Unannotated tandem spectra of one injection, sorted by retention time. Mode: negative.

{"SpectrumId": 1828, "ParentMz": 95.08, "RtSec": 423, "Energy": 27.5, "peak_list": [[94.04, 9], [95.04, 100]]}

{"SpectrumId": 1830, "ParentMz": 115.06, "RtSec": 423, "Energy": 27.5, "peak_list": [[70.96, 1], [96.95, 2], [114.98, 100]]}

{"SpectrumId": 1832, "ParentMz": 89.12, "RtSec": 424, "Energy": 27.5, "peak_list": [[59.09, 1], [88.95, 100]]}

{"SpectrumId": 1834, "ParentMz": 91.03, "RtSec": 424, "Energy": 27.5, "peak_list": [[58.97, 6], [70.95, 7], [89.09, 2], [90.88, 100]]}

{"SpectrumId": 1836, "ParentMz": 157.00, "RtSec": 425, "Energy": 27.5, "peak_list": [[71.05, 1], [94.93, 1], [98.96, 2], [101.05, 2], [112.12, 2], [112.97, 6], [137.95, 1], [138.98, 3], [157.03, 100]]}

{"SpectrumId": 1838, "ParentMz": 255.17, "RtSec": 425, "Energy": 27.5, "peak_list": [[136.84, 8], [154.73, 4], [183.13, 5], [192.30, 9], [200.26, 3], [211.13, 13], [236.88, 100], [237.98, 12], [239.09, 3], [241.98, 4], [246.78, 14], [255.17, 20]]}

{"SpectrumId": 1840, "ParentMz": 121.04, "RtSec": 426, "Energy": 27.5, "peak_list": [[76.93, 4], [120.88, 100]]}

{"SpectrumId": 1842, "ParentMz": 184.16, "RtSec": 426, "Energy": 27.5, "peak_list": [[56.93, 10], [87.13, 9], [88.40, 3], [89.03, 30], [97.02, 7], [101.12, 15], [108.95, 7], [110.97, 6], [113.48, 8], [124.91, 7], [137.09, 5], [139.02, 100], [140.05, 11], [141.12, 48], [150.71, 4], [152.99, 10], [156.84, 3], [165.06, 48], [166.17, 24], [167.09, 7]]}

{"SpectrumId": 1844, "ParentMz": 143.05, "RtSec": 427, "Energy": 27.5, "peak_list": [[98.04, 1], [98.94, 6], [112.88, 1], [113.99, 1], [114.89, 1], [125.03, 5], [143.07, 100]]}

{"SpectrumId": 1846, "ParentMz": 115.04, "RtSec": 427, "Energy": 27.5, "peak_list": [[70.85, 4], [97.06, 1], [114.93, 100]]}

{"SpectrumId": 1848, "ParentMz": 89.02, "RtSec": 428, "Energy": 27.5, "peak_list": [[58.90, 1], [88.97, 100]]}

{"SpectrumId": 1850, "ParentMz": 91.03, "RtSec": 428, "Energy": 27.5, "peak_list": [[59.00, 5], [61.13, 1], [70.94, 11], [88.93, 3], [91.05, 100]]}

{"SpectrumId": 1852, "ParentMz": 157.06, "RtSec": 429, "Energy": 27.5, "peak_list": [[84.94, 1], [98.88, 1], [111.15, 1], [112.06, 3], [113.08, 9], [125.10, 1], [130.13, 1], [139.01, 2], [157.03, 100]]}

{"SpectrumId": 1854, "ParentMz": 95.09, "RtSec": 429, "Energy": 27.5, "peak_list": [[94.22, 12], [94.91, 100]]}

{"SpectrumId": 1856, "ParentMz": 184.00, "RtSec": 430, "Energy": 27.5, "peak_list": [[69.14, 9], [88.95, 40], [96.71, 5], [101.04, 44], [108.87, 8], [113.18, 4], [124.99, 15], [126.90, 7], [139.03, 100], [140.20, 35], [141.08, 15], [153.05, 7], [154.11, 5], [155.19, 9], [164.85, 61], [166.00, 19]]}

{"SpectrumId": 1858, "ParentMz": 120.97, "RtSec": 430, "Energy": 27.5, "peak_list": [[76.87, 3], [78.07, 1], [101.11, 1], [121.00, 100]]}

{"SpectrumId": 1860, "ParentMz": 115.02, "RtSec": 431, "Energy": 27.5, "peak_list": [[58.99, 1], [70.90, 1], [97.09, 1], [115.01, 100]]}

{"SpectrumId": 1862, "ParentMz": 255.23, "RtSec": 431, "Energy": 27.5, "peak_list": [[140.83, 4], [211.14, 3], [236.09, 18], [236.95, 100], [237.95, 9], [244.84, 15], [246.13, 36], [247.01, 7], [255.08, 42]]}

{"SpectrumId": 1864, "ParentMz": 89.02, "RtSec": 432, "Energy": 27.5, "peak_list": [[88.02, 8], [89.02, 100]]}

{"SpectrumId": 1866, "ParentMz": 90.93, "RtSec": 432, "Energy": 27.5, "peak_list": [[59.01, 6], [70.89, 7], [88.95, 2], [90.90, 100]]}

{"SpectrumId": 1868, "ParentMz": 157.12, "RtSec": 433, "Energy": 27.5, "peak_list": [[98.91, 1], [111.03, 1], [112.28, 2], [113.01, 5], [114.03, 1], [138.87, 3], [157.11, 100]]}

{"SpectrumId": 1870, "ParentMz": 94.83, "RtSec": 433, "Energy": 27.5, "peak_list": [[76.84, 1], [94.86, 100]]}

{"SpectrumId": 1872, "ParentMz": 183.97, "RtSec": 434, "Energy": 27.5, "peak_list": [[56.88, 6], [68.97, 10], [89.19, 32], [96.92, 4], [101.11, 13], [109.06, 18], [111.00, 14], [121.04, 13], [123.96, 4], [124.96, 15], [137.09, 10], [139.01, 100], [139.89, 13], [147.21, 6], [153.16, 4], [155.05, 17], [156.85, 17], [164.98, 55], [166.17, 15], [173.89, 3]]}

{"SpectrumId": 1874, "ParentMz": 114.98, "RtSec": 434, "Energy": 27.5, "peak_list": [[70.88, 2], [97.05, 2], [114.96, 100]]}

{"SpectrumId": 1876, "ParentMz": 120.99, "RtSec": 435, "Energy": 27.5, "peak_list": [[77.05, 2], [92.98, 1], [101.02, 1], [120.96, 100]]}

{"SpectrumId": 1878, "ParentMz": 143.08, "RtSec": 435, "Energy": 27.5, "peak_list": [[85.03, 1], [97.08, 1], [98.07, 1], [99.01, 7], [99.89, 1], [113.90, 1], [115.00, 1], [124.38, 1], [125.07, 6], [143.07, 100]]}

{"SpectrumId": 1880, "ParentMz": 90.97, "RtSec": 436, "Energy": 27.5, "peak_list": [[58.93, 5], [70.73, 5], [88.92, 2], [90.97, 100]]}

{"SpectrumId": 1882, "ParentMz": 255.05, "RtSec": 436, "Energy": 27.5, "peak_list": [[193.15, 7], [197.21, 4], [210.83, 7], [231.77, 6], [236.16, 24], [236.91, 100], [237.95, 9], [247.00, 6], [255.11, 31]]}

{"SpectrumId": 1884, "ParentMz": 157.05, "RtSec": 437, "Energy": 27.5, "peak_list": [[59.04, 1], [96.97, 1], [101.00, 1], [111.10, 1], [113.02, 9], [124.93, 1], [128.03, 1], [136.00, 1], [139.00, 8], [157.06, 100]]}

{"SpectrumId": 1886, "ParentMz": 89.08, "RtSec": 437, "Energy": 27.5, "peak_list": [[87.89, 15], [89.02, 100]]}

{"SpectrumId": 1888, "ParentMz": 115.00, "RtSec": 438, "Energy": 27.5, "peak_list": [[58.95, 1], [70.84, 2], [96.99, 2], [114.89, 100]]}

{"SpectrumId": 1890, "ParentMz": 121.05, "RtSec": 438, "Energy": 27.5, "peak_list": [[76.97, 5], [121.01, 100]]}

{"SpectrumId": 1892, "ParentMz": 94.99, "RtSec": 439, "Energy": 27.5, "peak_list": [[94.18, 14], [94.90, 100]]}

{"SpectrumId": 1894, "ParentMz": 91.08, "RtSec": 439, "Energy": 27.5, "peak_list": [[58.98, 6], [70.93, 10], [74.97, 1], [89.06, 5], [90.97, 100]]}

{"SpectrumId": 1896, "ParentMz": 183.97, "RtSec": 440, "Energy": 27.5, "peak_list": [[68.77, 6], [88.92, 49], [92.94, 3], [96.75, 4], [97.87, 7], [109.02, 12], [111.32, 4], [121.04, 16], [124.77, 8], [137.17, 4], [139.14, 100], [139.90, 4], [141.05, 13], [146.35, 8], [147.05, 6], [155.17, 8], [157.12, 3], [164.97, 71], [165.74, 6]]}

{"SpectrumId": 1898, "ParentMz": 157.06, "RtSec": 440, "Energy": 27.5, "peak_list": [[87.07, 1], [95.99, 1], [98.47, 1], [101.14, 1], [111.33, 2], [113.16, 8], [129.05, 1], [136.92, 1], [138.08, 1], [139.05, 5], [157.07, 100]]}

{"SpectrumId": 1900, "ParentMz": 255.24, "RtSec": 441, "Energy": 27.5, "peak_list": [[192.07, 3], [193.09, 4], [199.04, 4], [210.64, 10], [211.29, 6], [235.91, 19], [236.95, 100], [237.84, 15], [246.19, 32], [246.94, 4], [255.03, 38]]}

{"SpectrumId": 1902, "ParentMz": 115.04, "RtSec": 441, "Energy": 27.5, "peak_list": [[71.06, 1], [97.02, 2], [114.88, 100]]}

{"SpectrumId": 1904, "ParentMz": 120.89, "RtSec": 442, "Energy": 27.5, "peak_list": [[76.99, 3], [93.01, 1], [121.01, 100]]}

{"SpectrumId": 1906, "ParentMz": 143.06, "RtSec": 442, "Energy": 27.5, "peak_list": [[58.96, 1], [71.03, 1], [97.02, 1], [97.99, 1], [99.00, 6], [110.96, 1], [125.05, 4], [142.97, 100]]}

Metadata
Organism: Rattus norvegicus
Acquired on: Thermo Q Exactive Orbitrap
Study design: Study of cerebral metabolite pools in rat brain after acute cocaine injection and after withdrawal following repeated cocaine, compared with controls.
Material: brain tissue
Method: negative mode, reversed phase C18-PFP
This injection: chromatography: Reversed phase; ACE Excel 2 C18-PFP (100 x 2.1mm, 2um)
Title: Cocaine administration and withdrawal
